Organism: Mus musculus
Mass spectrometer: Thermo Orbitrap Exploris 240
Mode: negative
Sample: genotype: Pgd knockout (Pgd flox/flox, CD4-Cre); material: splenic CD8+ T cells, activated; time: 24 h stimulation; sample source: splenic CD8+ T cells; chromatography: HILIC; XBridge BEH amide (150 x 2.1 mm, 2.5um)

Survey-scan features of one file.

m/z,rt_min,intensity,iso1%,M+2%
180.813,3.63,4.8e5,-,-
222.765,3.63,2.5e5,-,-
224.763,3.63,2.1e5,-,-
176.021,3.63,1.4e5,21,-
254.882,3.63,1.3e5,-,-
138.875,3.63,1.2e5,-,-
182.825,3.63,1.0e5,-,-
220.767,3.63,9.6e4,-,-
182.811,3.63,6.4e4,-,-
184.823,3.63,5.0e4,-,-
313.130,3.63,5.0e4,-,-
226.761,3.63,3.9e4,-,-
211.786,3.65,1.5e5,-,-
252.884,3.65,1.4e5,-,-
353.036,3.67,4.8e4,-,-
194.906,3.67,3.8e4,-,-
411.007,3.69,1.3e5,18,32
174.059,3.69,5.7e4,-,-
78.919,3.71,8.6e5,-,-
92.928,3.73,4.6e5,-,-
312.909,3.73,1.9e5,23,40
279.081,3.73,1.4e5,12,-
168.836,3.73,1.0e5,-,-
349.105,3.73,8.6e4,16,-
172.830,3.73,8.3e4,-,-
447.078,3.73,7.2e4,25,39
276.932,3.73,5.2e4,-,-
329.153,3.73,4.1e4,19,32
169.834,3.75,5.8e5,-,-
208.935,3.75,4.4e5,-,-
167.837,3.75,4.0e5,-,-
94.925,3.75,3.2e5,-,-
170.833,3.75,1.7e5,-,-
210.932,3.75,1.7e5,-,-
330.919,3.75,1.2e5,21,36
250.982,3.75,7.2e4,-,-
152.884,3.75,5.4e4,-,-
315.058,3.75,5.3e4,-,-
286.912,3.75,5.1e4,-,-
150.887,3.75,5.0e4,-,-
336.899,3.75,4.8e4,21,-
311.912,3.75,4.2e4,-,-
96.922,3.75,3.8e4,-,-
78.919,3.77,5.8e5,-,-
462.114,3.79,6.1e4,25,42
221.801,3.81,4.5e5,-,-
199.170,3.81,4.4e5,-,-
130.931,3.81,3.7e5,-,-
248.974,3.86,4.6e5,2,-
158.061,3.86,4.6e5,9,-
155.874,3.86,9.5e4,-,-
86.000,3.86,7.1e4,-,-
147.947,3.86,6.3e4,-,-
314.729,3.86,3.7e4,-,-
293.176,3.88,2.3e5,15,-
118.005,3.88,2.3e5,-,-
213.186,3.88,1.3e5,12,-
116.004,3.88,1.1e5,-,-
139.897,3.88,9.3e4,-,-
128.999,3.88,7.2e4,-,-
118.001,3.88,7.0e4,-,-
280.070,3.88,6.1e4,-,-
157.872,3.88,5.7e4,-,-
165.021,3.88,5.5e4,-,-
166.016,3.88,5.3e4,-,-
312.731,3.88,4.9e4,-,-
130.996,3.88,4.8e4,-,-
278.073,3.88,4.2e4,-,-
256.994,3.88,3.9e4,-,-
199.170,3.90,7.8e5,11,-
225.796,3.90,4.1e5,-,-
132.930,3.90,2.2e5,-,-
216.830,3.90,1.9e5,-,-
219.864,3.90,1.5e5,-,-
221.862,3.90,1.4e5,-,-
172.991,3.90,1.0e5,-,-
230.828,3.90,6.5e4,-,-
228.830,3.90,6.0e4,-,-
520.107,3.90,4.4e4,-,-
148.907,3.90,4.2e4,-,-
259.550,3.90,4.2e4,-,-
246.805,3.90,3.8e4,-,-
223.798,3.92,7.9e5,-,-
135.045,3.92,6.7e5,-,-
214.833,3.92,5.9e5,-,-
130.931,3.92,5.1e5,-,-
212.835,3.92,4.8e5,-,-
134.895,3.92,4.4e5,-,-
185.155,3.92,2.7e5,8,-
391.049,3.92,1.5e5,-,-
116.935,3.92,1.4e5,-,-
244.138,3.92,1.2e5,-,-
146.908,3.92,1.1e5,-,-
227.794,3.92,7.6e4,-,-
203.869,3.92,6.6e4,-,-
235.182,3.92,5.0e4,-,-
205.867,3.92,5.0e4,-,-
167.020,3.92,3.9e4,-,-
146.025,3.92,3.7e4,-,-
221.801,3.94,5.4e5,-,-
255.114,3.94,5.4e5,13,-
150.064,3.94,4.8e5,-,-
352.040,3.94,3.9e5,36,-
299.259,3.94,2.9e5,17,-
225.008,3.94,2.4e5,-,-
269.212,3.94,2.4e5,-,-
297.244,3.94,2.0e5,20,-
278.995,3.94,1.8e5,-,-
236.075,3.94,1.6e5,-,-
185.082,3.94,1.4e5,-,-
179.035,3.94,1.3e5,-,-
242.547,3.94,1.2e5,26,-
209.155,3.94,1.2e5,-,-
359.545,3.94,1.2e5,-,-
200.050,3.94,9.0e4,-,-
178.047,3.94,8.0e4,-,-
280.992,3.94,8.0e4,-,-
319.228,3.94,7.4e4,-,-
172.040,3.94,7.0e4,-,-
169.123,3.94,6.9e4,-,-
335.152,3.94,5.7e4,-,-
295.228,3.94,5.3e4,-,-
172.044,3.94,4.7e4,-,-
83.025,3.94,4.3e4,-,-
191.979,3.94,3.9e4,-,-
151.040,3.94,3.8e4,-,-
204.067,3.95,8.0e5,9,-
271.228,3.95,5.7e5,-,-
233.093,3.95,5.5e5,11,-
112.986,3.95,5.1e5,-,-
267.091,3.95,5.0e5,-,-
277.007,3.95,4.8e5,-,-
202.091,3.95,4.5e5,7,-
333.593,3.95,4.2e5,-,-
303.049,3.95,3.7e5,-,-
221.118,3.95,3.2e5,-,-
279.004,3.95,3.0e5,-,-
144.111,3.95,2.9e5,-,-
365.116,3.95,2.5e5,-,-
335.223,3.95,2.4e5,-,-
323.107,3.95,2.4e5,12,-
641.211,3.95,2.3e5,-,-
165.056,3.95,2.3e5,-,-
407.632,3.95,2.2e5,42,-
227.692,3.95,2.2e5,-,-
131.071,3.95,2.2e5,-,-
91.055,3.95,2.0e5,-,-
76.779,3.95,2.0e5,-,-
136.048,3.95,2.0e5,-,-
213.150,3.95,1.9e5,-,-
313.239,3.95,1.7e5,-,-
349.103,3.95,1.5e5,-,-
171.103,3.95,1.5e5,-,-
365.099,3.95,1.5e5,-,-
187.097,3.95,1.5e5,-,-
337.239,3.95,1.5e5,-,-
482.175,3.95,1.3e5,-,-
377.232,3.95,1.3e5,-,-
185.118,3.95,1.3e5,-,-
311.223,3.95,1.3e5,-,-
305.097,3.95,1.3e5,-,-
199.134,3.95,1.2e5,-,-
667.191,3.95,1.2e5,-,-
227.165,3.95,1.1e5,-,-
285.207,3.95,1.1e5,-,-
432.311,3.95,1.0e5,-,-
353.232,3.95,1.0e5,-,-
361.237,3.95,9.9e4,-,-
243.197,3.95,9.8e4,-,-
351.216,3.95,9.5e4,-,-
159.103,3.95,9.2e4,-,-
266.074,3.95,9.2e4,-,-
315.254,3.95,9.1e4,-,-
201.113,3.95,8.9e4,-,-
187.134,3.95,8.9e4,-,-
359.221,3.95,8.7e4,-,-
370.126,3.95,8.7e4,-,-
321.091,3.95,8.6e4,-,-
173.118,3.95,8.4e4,-,-
216.106,3.95,8.1e4,-,-
227.129,3.95,8.0e4,-,-
349.085,3.95,8.0e4,-,-
379.248,3.95,7.8e4,-,-
145.087,3.95,7.7e4,-,-
259.119,3.95,7.7e4,-,-
215.165,3.95,7.5e4,-,-
213.077,3.95,7.4e4,-,-
190.051,3.95,7.3e4,-,-
127.076,3.95,6.9e4,-,-
157.992,3.95,6.7e4,-,-
703.167,3.95,6.4e4,-,-
163.040,3.95,6.4e4,-,-
369.144,3.95,6.3e4,-,-
283.191,3.95,6.2e4,-,-
243.124,3.95,6.2e4,-,-
211.134,3.95,6.1e4,-,-
141.092,3.95,6.0e4,-,-
287.086,3.95,5.7e4,-,-
209.093,3.95,5.7e4,-,-
153.056,3.95,5.7e4,-,-
149.025,3.95,5.6e4,-,-
255.631,3.95,5.5e4,-,-
239.129,3.95,5.4e4,-,-
273.124,3.95,5.4e4,-,-
257.212,3.95,5.3e4,-,-
281.001,3.95,5.1e4,-,-
147.045,3.95,5.1e4,-,-
188.035,3.95,4.9e4,-,-
163.076,3.95,4.6e4,-,-
185.046,3.95,4.6e4,-,-
76.778,3.95,4.5e4,-,-
155.071,3.95,4.5e4,-,-
183.103,3.95,4.5e4,-,-
363.252,3.95,4.4e4,-,-
359.082,3.95,4.4e4,-,-
321.244,3.95,4.3e4,-,-
201.150,3.95,4.1e4,-,-
329.095,3.95,3.7e4,-,-
89.024,3.97,8.5e5,3,-
766.540,3.97,5.3e5,46,-
117.056,3.97,4.2e5,-,-
842.555,3.97,3.2e5,53,-
764.525,3.97,3.2e5,-,-
722.514,3.97,2.9e5,-,-
738.509,3.97,2.8e5,45,-
202.079,3.97,2.7e5,-,-
200.075,3.97,2.4e5,-,-
95.025,3.97,2.4e5,-,-
347.080,3.97,2.1e5,-,-
762.509,3.97,2.1e5,-,-
748.530,3.97,2.0e5,-,-
746.514,3.97,1.9e5,-,-
868.571,3.97,1.7e5,54,-
227.690,3.97,1.5e5,-,-
870.588,3.97,1.5e5,58,-
320.102,3.97,1.4e5,35,-
750.546,3.97,1.4e5,-,-
840.577,3.97,1.2e5,54,-
215.015,3.97,1.1e5,-,-
160.044,3.97,1.0e5,-,-
194.046,3.97,9.9e4,-,-
791.545,3.97,8.6e4,-,-
789.528,3.97,6.2e4,-,-
868.608,3.97,5.6e4,-,-
866.592,3.97,4.9e4,-,-
174.023,3.97,4.6e4,-,-
740.526,3.97,4.4e4,-,-
177.023,3.97,4.3e4,-,-
189.113,3.97,4.3e4,-,-
714.509,3.97,4.0e4,-,-
70.946,3.98,5.2e5,-,-
72.943,3.98,4.1e5,-,-
87.045,3.98,2.6e5,-,-
816.533,3.98,2.2e5,50,-
844.566,3.98,1.8e5,50,-
297.135,3.98,1.5e5,-,-
142.973,4.00,3.1e5,-,-
140.976,4.00,3.0e5,-,-
87.973,4.00,2.1e5,-,-
333.111,4.00,1.6e5,17,33
89.970,4.00,1.3e5,-,-
195.976,4.00,1.3e5,-,-
144.970,4.00,1.1e5,-,-
74.940,4.00,9.0e4,-,-
193.979,4.00,8.6e4,-,-
197.973,4.00,5.6e4,-,-
125.946,4.00,5.5e4,-,-
357.154,4.00,4.7e4,-,-
766.520,4.03,1.3e5,41,20
166.018,4.03,8.2e4,-,-
178.051,4.05,5.6e5,-,-
792.538,4.05,1.5e5,49,-
790.561,4.05,5.4e4,48,-
92.928,4.07,5.0e5,-,-
820.572,4.07,2.5e5,46,18
76.970,4.07,1.5e5,-,-
818.593,4.07,8.4e4,52,-
74.962,4.07,6.4e4,-,-
764.545,4.07,4.1e4,48,-
169.834,4.08,4.9e5,-,-
121.041,4.08,3.8e5,6,-
794.549,4.08,2.3e5,41,23
740.501,4.08,8.2e4,41,25
846.587,4.08,4.2e4,58,-
73.030,4.10,3.5e5,3,-
615.232,4.10,1.5e5,36,-
834.530,4.10,8.5e4,54,-
768.533,4.10,8.5e4,51,-
229.135,4.12,5.4e5,-,-
121.041,4.12,4.8e5,5,-
365.069,4.12,3.1e5,15,32
836.546,4.12,4.2e4,45,-
262.579,4.12,4.0e4,-,-
89.024,4.13,8.0e5,-,-
174.059,4.13,3.5e5,-,-
885.551,4.13,1.0e5,59,20
370.107,4.13,6.2e4,-,-
883.536,4.13,5.3e4,53,-
121.030,4.15,8.2e5,-,-
178.051,4.15,7.6e5,-,-
115.077,4.15,6.5e5,-,-
138.860,4.15,4.6e4,-,-
179.038,4.15,4.1e4,-,-
101.061,4.17,6.2e5,-,-
169.834,4.17,5.0e5,-,-
315.058,4.17,2.0e5,12,38
810.530,4.17,5.3e4,51,29
74.025,4.17,5.1e4,-,-
173.829,4.17,5.0e4,-,-
279.081,4.18,5.2e5,11,-
201.103,4.18,3.7e4,-,-
228.043,4.20,8.3e4,-,-
134.061,4.20,4.1e4,-,-
92.928,4.22,8.2e5,-,-
158.082,4.22,9.6e4,-,-
197.808,4.22,3.7e4,-,-
72.943,4.24,4.9e5,-,-
526.165,4.24,1.8e5,28,-
176.039,4.24,9.7e4,-,-
170.833,4.26,2.1e5,-,-
152.002,4.26,1.1e5,-,-
181.051,4.26,5.8e4,-,-
208.935,4.28,6.3e5,-,-
300.968,4.30,3.8e4,-,-
94.925,4.32,6.3e5,-,-
136.863,4.32,3.5e5,-,-
313.130,4.32,2.5e5,13,-
149.061,4.32,8.5e4,-,-
152.884,4.32,7.4e4,-,-
167.837,4.34,3.2e5,-,-
210.932,4.34,2.9e5,-,-
172.958,4.34,3.7e4,-,-
171.832,4.36,2.4e5,-,-
172.830,4.36,1.5e5,-,-
286.912,4.36,7.1e4,-,-
209.934,4.36,6.1e4,-,-
130.957,4.36,6.0e4,-,-
220.971,4.36,4.4e4,-,-
252.979,4.36,4.0e4,-,-
208.935,4.38,7.1e5,-,-
250.982,4.38,1.1e5,-,-
150.887,4.38,7.2e4,-,-
174.829,4.38,4.4e4,-,-
210.932,4.40,2.8e5,-,-
312.909,4.40,2.7e5,21,39
170.833,4.40,2.5e5,-,-
168.836,4.40,1.5e5,-,-
96.922,4.40,9.1e4,-,-
94.925,4.42,6.2e5,-,-
263.044,4.42,5.9e4,-,-
311.912,4.42,5.7e4,-,-
331.919,4.42,5.1e4,-,-
72.943,4.44,4.1e5,-,-
128.999,4.44,2.7e5,-,-
276.978,4.44,1.1e5,-,-
223.029,4.44,9.4e4,-,-
225.026,4.44,9.4e4,-,-
332.059,4.46,8.3e4,15,33
173.004,4.48,5.3e4,-,-
276.932,4.50,7.5e4,-,-
204.043,4.50,6.0e4,-,-
252.942,4.50,5.4e4,-,-
70.946,4.52,6.5e5,-,-
72.943,4.52,5.2e5,-,-
330.919,4.52,2.6e5,-,-
332.916,4.54,1.0e5,15,-
293.055,4.54,6.2e4,12,34
329.923,4.56,5.4e4,-,-
70.946,4.59,7.5e5,-,-
278.975,4.59,3.9e4,-,-
94.925,4.61,6.1e5,-,-
134.895,4.61,2.2e5,-,-
72.943,4.65,7.5e5,-,-
111.020,4.65,3.2e5,-,-
128.999,4.65,3.1e5,2,68
127.897,4.68,1.9e5,-,-
173.004,4.68,5.7e4,-,-
110.899,4.68,4.3e4,-,-
92.928,4.70,8.4e5,-,-
108.902,4.70,8.6e4,-,-
111.020,4.72,3.5e5,3,-
87.973,4.72,2.0e5,-,-
144.035,4.72,3.7e4,-,-
277.060,4.74,3.9e5,11,31
136.863,4.74,3.3e5,-,-
94.981,4.77,5.7e5,-,-
128.999,4.77,3.1e5,-,-
142.973,4.77,2.3e5,-,-
169.834,4.82,2.7e5,-,-
140.976,4.82,2.6e5,-,-
197.032,4.82,4.8e4,-,-
130.996,4.84,2.0e5,-,-
142.973,4.86,2.9e5,-,-
198.954,4.86,5.8e4,-,-
241.083,4.89,8.1e4,-,-
94.925,4.94,4.4e5,-,-
121.030,4.94,2.6e5,-,-
116.004,4.94,2.5e5,-,-
118.001,4.94,1.7e5,-,-
136.863,4.96,3.6e5,-,-
